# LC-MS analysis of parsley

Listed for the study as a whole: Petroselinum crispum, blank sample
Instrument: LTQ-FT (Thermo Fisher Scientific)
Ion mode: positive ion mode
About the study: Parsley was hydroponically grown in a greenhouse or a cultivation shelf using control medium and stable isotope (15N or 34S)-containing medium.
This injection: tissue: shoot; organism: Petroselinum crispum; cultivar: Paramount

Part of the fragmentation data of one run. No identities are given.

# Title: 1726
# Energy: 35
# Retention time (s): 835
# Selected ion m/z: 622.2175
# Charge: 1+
m/z	RelativeIntensity
211.033	89
228.845	60
255.118	335
264.775	455
268.861	72
272.867	91
287.090	49
323.099	1000
324.991	141
342.766	48
360.866	52
396.313	69
396.961	320
401.057	44
404.716	105
418.234	67
418.905	64
436.197	51
436.875	83
452.837	51
453.668	193
460.406	47
471.996	45
533.162	80
550.690	142
586.048	331
586.804	438
604.310	120

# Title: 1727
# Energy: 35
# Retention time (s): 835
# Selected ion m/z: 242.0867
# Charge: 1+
m/z	RelativeIntensity
125.909	75
130.899	65
156.839	43
171.096	43
172.167	56
178.119	50
188.952	214
195.995	87
206.168	150
213.934	69
224.101	1000
225.012	740

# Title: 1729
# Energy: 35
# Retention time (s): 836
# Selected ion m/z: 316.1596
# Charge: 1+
m/z	RelativeIntensity
135.944	77
136.975	177
154.039	1000
187.194	34
200.106	87
211.196	34
229.136	33
272.208	35
274.193	34
280.113	62
280.867	58
298.013	433
298.901	542

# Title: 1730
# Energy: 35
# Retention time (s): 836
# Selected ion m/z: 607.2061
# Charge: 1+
m/z	RelativeIntensity
201.845	70
219.132	59
221.042	86
232.975	75
284.935	1000
322.771	293
345.425	87
354.716	53
379.413	53
397.036	95
401.146	81
404.322	58
407.156	160
416.346	103
418.420	87
444.076	113
445.109	196
456.986	90
461.243	91
474.441	606
475.302	352
491.341	131
526.747	136
530.840	64
546.394	53
570.993	48
588.536	134
589.240	632

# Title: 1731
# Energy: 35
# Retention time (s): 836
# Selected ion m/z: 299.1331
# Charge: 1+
m/z	RelativeIntensity
100.986	102
119.058	288
131.082	66
136.848	1000
149.065	81
151.927	39
195.042	74
205.148	90
212.007	41
219.195	44
235.975	44
237.118	104
239.268	113
240.171	48
253.224	98
270.874	237
281.110	372
282.113	158
282.944	72
284.207	90
297.151	325

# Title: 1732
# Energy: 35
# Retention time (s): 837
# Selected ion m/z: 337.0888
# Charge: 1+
m/z	RelativeIntensity
130.017	44
171.158	31
171.964	31
174.076	478
175.217	55
189.808	41
192.820	36
204.084	40
207.903	73
225.089	170
269.064	59
272.118	43
273.168	65
284.178	43
287.238	44
287.913	38
291.226	71
301.192	914
302.195	388
304.292	81
305.020	73
309.276	32
318.175	284
319.152	1000

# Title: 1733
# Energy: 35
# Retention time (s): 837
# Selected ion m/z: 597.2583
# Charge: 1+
m/z	RelativeIntensity
233.228	145
236.166	146
294.249	456
306.120	266
317.183	124
332.227	190
340.125	264
366.842	257
376.277	285
393.106	99
404.958	227
432.501	90
435.264	146
464.344	1000
465.198	685
468.259	72
488.204	137
506.200	111
507.346	133
517.001	258
531.030	283
538.345	181
543.382	168
551.310	141
553.535	90
566.798	240
579.367	336

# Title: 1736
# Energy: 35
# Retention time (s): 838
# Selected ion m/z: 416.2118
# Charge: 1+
m/z	RelativeIntensity
118.023	387
136.871	1000
298.236	58
298.921	397
398.288	37

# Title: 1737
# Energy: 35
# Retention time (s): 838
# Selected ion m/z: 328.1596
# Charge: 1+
m/z	RelativeIntensity
118.006	156
148.013	173
166.037	1000
310.224	167

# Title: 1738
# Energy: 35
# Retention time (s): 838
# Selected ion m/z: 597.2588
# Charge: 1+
m/z	RelativeIntensity
284.883	151
315.196	162
318.745	100
333.198	125
348.962	93
387.477	86
417.243	121
420.962	72
433.221	72
446.935	145
463.408	119
465.314	1000
466.418	121
467.325	93
488.507	168
493.081	100
507.202	215
538.167	209
553.494	393
573.259	278
579.218	506

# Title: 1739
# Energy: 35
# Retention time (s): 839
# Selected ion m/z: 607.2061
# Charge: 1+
m/z	RelativeIntensity
251.829	114
253.276	186
326.252	161
346.301	192
351.340	489
385.271	271
387.313	1000
405.058	146
423.285	208
427.156	193
432.327	411
443.254	315
445.254	379
456.240	221
475.203	177
487.065	563
532.323	500
543.825	242
545.408	131
553.270	115
589.006	218

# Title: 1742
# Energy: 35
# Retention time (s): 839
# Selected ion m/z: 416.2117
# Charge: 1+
m/z	RelativeIntensity
118.006	416
136.917	1000
297.775	49
298.759	403
397.083	40

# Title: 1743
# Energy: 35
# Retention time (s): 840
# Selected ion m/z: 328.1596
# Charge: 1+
m/z	RelativeIntensity
118.120	48
145.138	30
147.894	145
166.057	1000
231.076	49
234.019	31
241.196	86
247.183	30
264.047	34
268.247	44
282.016	208
282.990	36
292.273	94
300.358	48
310.230	570
311.245	82
318.985	86

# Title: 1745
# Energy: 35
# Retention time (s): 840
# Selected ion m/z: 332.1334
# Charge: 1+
m/z	RelativeIntensity
152.123	70
170.046	89
314.140	1000

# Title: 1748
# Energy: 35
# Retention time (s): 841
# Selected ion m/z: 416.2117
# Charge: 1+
m/z	RelativeIntensity
117.963	294
119.014	34
136.896	1000
297.096	40
298.035	89
298.770	368
398.236	55

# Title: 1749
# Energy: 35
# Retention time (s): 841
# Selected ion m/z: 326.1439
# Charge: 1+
m/z	RelativeIntensity
118.030	1000
268.102	31
269.147	78

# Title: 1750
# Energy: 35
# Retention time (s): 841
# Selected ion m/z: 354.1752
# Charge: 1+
m/z	RelativeIntensity
117.984	294
134.057	109
154.015	200
156.076	96
163.987	294
179.856	77
180.901	93
191.978	974
198.162	181
224.060	85
234.012	93
238.171	98
248.226	450
256.229	85
266.094	215
268.281	449
275.973	146
283.269	85
297.373	142
307.087	93
308.203	550
309.048	139
311.939	245
318.299	105
326.195	747
336.295	1000
337.150	438
340.211	130

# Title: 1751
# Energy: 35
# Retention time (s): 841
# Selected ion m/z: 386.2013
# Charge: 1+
m/z	RelativeIntensity
117.911	1000
224.051	78
269.011	235
367.935	33

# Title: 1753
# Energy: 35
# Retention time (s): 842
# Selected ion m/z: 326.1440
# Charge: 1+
m/z	RelativeIntensity
117.996	1000
164.084	60
269.241	190
298.346	44
308.135	114

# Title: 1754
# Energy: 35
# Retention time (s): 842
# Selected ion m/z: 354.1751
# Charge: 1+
m/z	RelativeIntensity
134.070	103
158.046	51
160.199	122
177.216	78
191.909	192
224.189	95
248.274	49
278.178	213
279.302	125
285.212	86
294.054	262
295.153	69
306.041	225
310.298	289
311.333	126
312.321	96
326.337	1000
336.164	692

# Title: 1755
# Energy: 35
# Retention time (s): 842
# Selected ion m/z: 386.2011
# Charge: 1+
m/z	RelativeIntensity
118.024	1000
136.173	38
204.221	37
224.170	202
250.058	93
251.074	55
268.320	42
269.027	278
341.082	33
368.206	97

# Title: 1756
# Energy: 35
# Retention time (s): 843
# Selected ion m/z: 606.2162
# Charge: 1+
m/z	RelativeIntensity
196.129	277
227.924	248
246.194	189
263.040	133
358.263	220
392.281	367
403.191	1000
416.176	250
442.166	303
444.141	726
455.167	289
458.166	151
459.257	390
460.262	621
470.820	194
474.428	228
488.375	248
489.247	191
501.442	262
502.307	210
507.174	223
513.153	144
516.454	138
546.707	276
559.829	155
588.414	464
589.277	125
596.941	552

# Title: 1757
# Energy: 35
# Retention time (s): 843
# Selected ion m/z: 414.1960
m/z	RelativeIntensity
130.094	49
163.089	67
164.957	51
199.252	52
239.300	46
246.153	64
246.870	64
251.073	81
252.143	188
261.311	64
293.236	261
308.210	114
310.130	136
330.288	68
336.079	46
340.247	302
345.186	53
348.206	71
352.156	199
354.251	242
368.453	79
369.440	260
370.236	470
377.423	369
378.168	123
382.130	88
396.173	1000
397.269	81

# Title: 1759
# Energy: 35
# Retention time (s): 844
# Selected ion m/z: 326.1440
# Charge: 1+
m/z	RelativeIntensity
96.939	48
118.057	1000
145.936	66
148.157	91
156.136	64
164.023	69
194.135	67
205.158	85
209.060	31
215.072	47
225.059	41
233.056	30
238.147	58
264.049	194
266.189	93
266.991	32
269.185	982
270.187	390
278.275	68
280.207	208
282.156	35
298.258	415
308.166	684
309.040	218
312.119	48

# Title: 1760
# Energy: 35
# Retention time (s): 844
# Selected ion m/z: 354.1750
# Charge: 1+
m/z	RelativeIntensity
113.988	94
135.984	284
170.985	159
173.793	133
181.108	274
192.153	847
214.089	227
229.895	343
235.020	526
241.955	139
250.121	343
251.038	173
252.221	119
263.249	86
264.165	224
267.010	111
268.309	86
271.861	185
275.859	86
283.189	367
294.263	94
306.327	341
308.111	171
312.109	102
319.226	86
336.290	1000
337.328	558
339.170	223

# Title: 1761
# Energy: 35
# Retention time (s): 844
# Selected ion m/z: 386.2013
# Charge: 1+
m/z	RelativeIntensity
118.077	1000
134.023	47
160.110	39
168.185	88
208.239	210
224.156	136
228.224	94
247.115	48
250.046	151
256.124	68
258.212	73
264.220	39
268.768	207
270.924	48
288.259	46
299.265	36
317.313	98
318.165	47
326.396	79
340.145	277
340.750	79
341.395	117
342.296	34
351.052	50
368.141	493
369.309	84
372.107	48
376.675	443

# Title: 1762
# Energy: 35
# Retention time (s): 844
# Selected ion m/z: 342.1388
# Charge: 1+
m/z	RelativeIntensity
147.073	207
151.083	276
160.883	235
162.050	243
172.118	212
179.947	160
188.971	93
213.219	254
214.106	113
238.994	52
245.031	244
255.194	105
261.036	77
275.975	123
278.180	423
281.943	76
286.124	137
296.263	448
297.308	132
298.058	92
300.231	201
306.802	68
313.265	300
314.089	510
324.277	1000

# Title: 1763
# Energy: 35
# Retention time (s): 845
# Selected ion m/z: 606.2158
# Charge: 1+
m/z	RelativeIntensity
182.102	99
248.237	193
260.127	198
263.077	436
291.000	154
308.210	254
309.156	177
354.164	112
358.190	276
366.737	196
392.308	99
403.339	252
426.178	177
444.042	1000
460.311	331
470.054	355
473.865	347
502.326	132
508.387	101
515.410	116
541.971	134
545.199	253
552.814	104
562.282	176
571.075	98
587.571	394
588.258	425
589.319	142

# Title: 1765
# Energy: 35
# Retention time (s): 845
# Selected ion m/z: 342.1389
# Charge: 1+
m/z	RelativeIntensity
123.851	156
173.857	71
194.081	159
212.959	125
214.941	122
231.257	112
241.168	933
243.803	110
245.127	1000
268.117	339
271.883	268
280.332	256
281.233	80
282.201	91
283.180	444
296.047	77
297.364	469
298.002	353
300.220	449
305.027	312
306.367	74
312.077	116
323.366	369
324.280	729
325.187	71
326.144	244
327.895	150
333.409	150

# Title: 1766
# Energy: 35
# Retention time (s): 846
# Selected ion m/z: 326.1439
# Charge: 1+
m/z	RelativeIntensity
148.069	101
155.878	42
166.061	716
168.182	47
177.002	55
178.034	52
196.231	42
211.167	53
216.195	61
226.955	59
230.040	72
231.076	161
239.217	53
241.283	47
250.190	44
261.774	80
271.143	85
282.118	304
284.150	41
285.266	51
292.366	37
297.806	48
310.315	1000
311.149	37
312.113	31
314.272	97
318.746	59

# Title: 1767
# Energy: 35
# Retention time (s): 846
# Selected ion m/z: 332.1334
m/z	RelativeIntensity
151.998	67
169.968	91
314.159	1000

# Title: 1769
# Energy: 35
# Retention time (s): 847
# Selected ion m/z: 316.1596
m/z	RelativeIntensity
152.102	111
153.126	58
153.983	307
169.007	111
173.155	124
174.087	43
184.965	34
186.943	53
190.986	58
195.094	101
199.198	73
208.936	57
227.220	113
229.107	118
250.215	55
252.256	94
254.752	89
256.191	53
256.953	109
270.153	265
272.146	533
273.144	186
287.241	249
297.959	1000
299.150	508
301.121	220

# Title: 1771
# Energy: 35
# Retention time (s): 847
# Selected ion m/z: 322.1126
m/z	RelativeIntensity
130.053	200
135.047	81
142.181	121
147.179	96
159.963	1000
170.857	762
182.987	178
188.118	139
189.115	276
190.845	87
193.002	373
201.047	151
205.223	261
219.962	231
232.036	163
247.063	134
247.992	186
260.172	268
262.093	180
269.036	411
275.895	564
277.266	120
278.075	127
295.060	940
304.060	763
305.123	122
307.272	110
312.994	125

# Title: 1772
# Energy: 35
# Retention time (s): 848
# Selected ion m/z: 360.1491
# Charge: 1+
m/z	RelativeIntensity
148.070	83
177.977	167
179.082	93
181.857	55
184.938	67
186.117	71
196.193	81
198.154	409
213.099	202
219.106	48
223.135	84
242.295	51
245.170	69
250.172	79
270.222	571
271.203	45
282.069	50
289.020	47
294.142	229
298.274	87
314.036	72
316.105	65
324.197	495
330.114	59
332.101	131
341.404	908
342.245	1000
343.129	158

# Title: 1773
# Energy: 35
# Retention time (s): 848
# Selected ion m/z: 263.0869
m/z	RelativeIntensity
133.957	59
147.034	58
216.977	48
227.008	162
228.023	501
245.020	1000
246.010	338

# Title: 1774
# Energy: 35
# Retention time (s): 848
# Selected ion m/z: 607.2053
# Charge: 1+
m/z	RelativeIntensity
188.198	118
210.981	163
248.958	78
255.029	65
269.218	112
279.112	62
280.809	70
284.751	465
309.165	85
350.857	98
355.130	106
361.074	94
366.982	88
392.214	72
397.125	338
401.107	61
403.138	170
405.671	79
420.760	61
426.884	115
440.936	76
445.164	307
457.054	141
474.526	175
475.139	344
562.409	89
585.313	74
589.133	1000

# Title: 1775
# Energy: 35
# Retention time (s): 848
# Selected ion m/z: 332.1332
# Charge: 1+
m/z	RelativeIntensity
152.006	69
170.111	81
314.149	1000

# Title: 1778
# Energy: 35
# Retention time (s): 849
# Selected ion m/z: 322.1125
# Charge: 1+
m/z	RelativeIntensity
118.035	1000
159.982	95
181.004	31
193.091	50
278.099	51
303.321	51
304.239	77

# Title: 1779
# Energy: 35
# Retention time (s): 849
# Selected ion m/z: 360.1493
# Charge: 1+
m/z	RelativeIntensity
105.905	64
136.140	62
143.112	58
147.962	111
178.068	62
179.986	90
195.858	189
198.070	186
204.942	54
212.920	231
222.925	139
231.036	67
240.065	65
245.041	175
254.059	91
270.173	655
279.132	81
282.048	96
284.174	76
294.077	439
304.007	103
315.356	150
316.273	54
322.841	93
324.093	842
324.784	86
330.114	142
342.382	1000

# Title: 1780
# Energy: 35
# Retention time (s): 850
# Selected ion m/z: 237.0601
m/z	RelativeIntensity
150.976	103
166.037	1000

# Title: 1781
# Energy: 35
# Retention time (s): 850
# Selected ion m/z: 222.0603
m/z	RelativeIntensity
112.901	83
169.056	96
186.798	1000
204.058	137
204.868	132

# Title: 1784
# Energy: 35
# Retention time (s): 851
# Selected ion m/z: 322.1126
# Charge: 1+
m/z	RelativeIntensity
117.914	1000
160.041	38
193.133	35
277.896	44
304.116	43

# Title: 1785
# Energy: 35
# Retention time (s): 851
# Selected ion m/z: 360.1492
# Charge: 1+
m/z	RelativeIntensity
107.023	69
130.007	74
164.175	74
180.188	150
185.774	125
194.999	70
196.140	156
198.066	307
213.163	303
226.076	123
233.897	51
259.207	60
263.179	115
265.857	106
270.140	1000
272.190	53
279.779	107
285.183	77
294.163	123
295.255	118
298.115	178
300.094	93
307.144	83
316.226	73
324.224	379
327.361	56
332.100	70
351.658	101

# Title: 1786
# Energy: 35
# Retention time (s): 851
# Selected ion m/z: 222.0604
m/z	RelativeIntensity
113.000	89
169.041	87
186.818	1000
203.985	128
204.779	127

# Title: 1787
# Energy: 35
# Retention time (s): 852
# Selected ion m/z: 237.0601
m/z	RelativeIntensity
151.052	98
166.018	1000
167.089	43
221.146	51

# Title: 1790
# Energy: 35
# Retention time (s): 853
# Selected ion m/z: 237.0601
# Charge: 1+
m/z	RelativeIntensity
151.002	95
166.053	1000
167.048	58
219.065	35
221.115	50

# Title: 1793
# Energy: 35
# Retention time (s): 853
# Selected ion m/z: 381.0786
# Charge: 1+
m/z	RelativeIntensity
200.984	244
214.993	38
216.018	51
218.236	48
219.022	179
232.967	205
234.105	113
243.065	31
251.066	1000
252.175	206
291.039	59
297.245	33
319.070	126
345.022	39
362.238	81
363.137	87

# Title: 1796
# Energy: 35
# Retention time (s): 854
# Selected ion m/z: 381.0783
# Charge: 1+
m/z	RelativeIntensity
201.020	299
216.097	58
219.009	269
233.116	210
234.092	118
242.931	63
251.031	1000
252.141	189
278.948	34
291.033	63
319.025	124
345.079	33
348.265	33
362.270	65
363.081	126

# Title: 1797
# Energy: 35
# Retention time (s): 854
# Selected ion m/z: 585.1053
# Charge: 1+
m/z	RelativeIntensity
186.072	41
324.735	54
350.986	41
353.087	59
358.149	173
363.065	52
381.215	815
390.290	62
393.016	45
394.820	40
402.077	113
408.667	165
414.194	82
422.271	163
423.142	185
451.109	90
452.438	47
456.227	1000
479.052	171
480.146	127
481.352	114
493.151	198
510.190	104
524.846	59
566.701	389
567.342	466
568.247	131
577.123	47

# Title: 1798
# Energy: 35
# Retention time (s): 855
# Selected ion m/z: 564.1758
m/z	RelativeIntensity
226.033	99
255.219	165
273.750	114
304.187	63
313.325	191
324.340	169
331.371	95
343.137	156
349.345	95
353.112	74
359.349	71
360.080	231
361.365	244
371.006	53
387.173	128
387.984	58
415.101	175
417.496	125
435.148	121
453.052	1000
464.062	69
489.171	53
510.984	117
520.398	79
535.560	56
545.678	386
546.337	160
547.283	132

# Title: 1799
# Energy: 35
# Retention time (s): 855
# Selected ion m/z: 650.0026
m/z	RelativeIntensity
226.116	205
283.340	156
307.004	164
351.776	230
364.852	270
367.198	266
382.983	898
445.033	159
446.219	225
447.223	204
451.185	288
458.925	169
470.199	391
485.317	478
487.378	523
503.191	237
512.691	278
515.936	118
520.958	158
532.944	291
560.014	138
573.102	236
574.290	128
587.074	261
596.248	393
603.287	148
613.281	1000
632.224	362
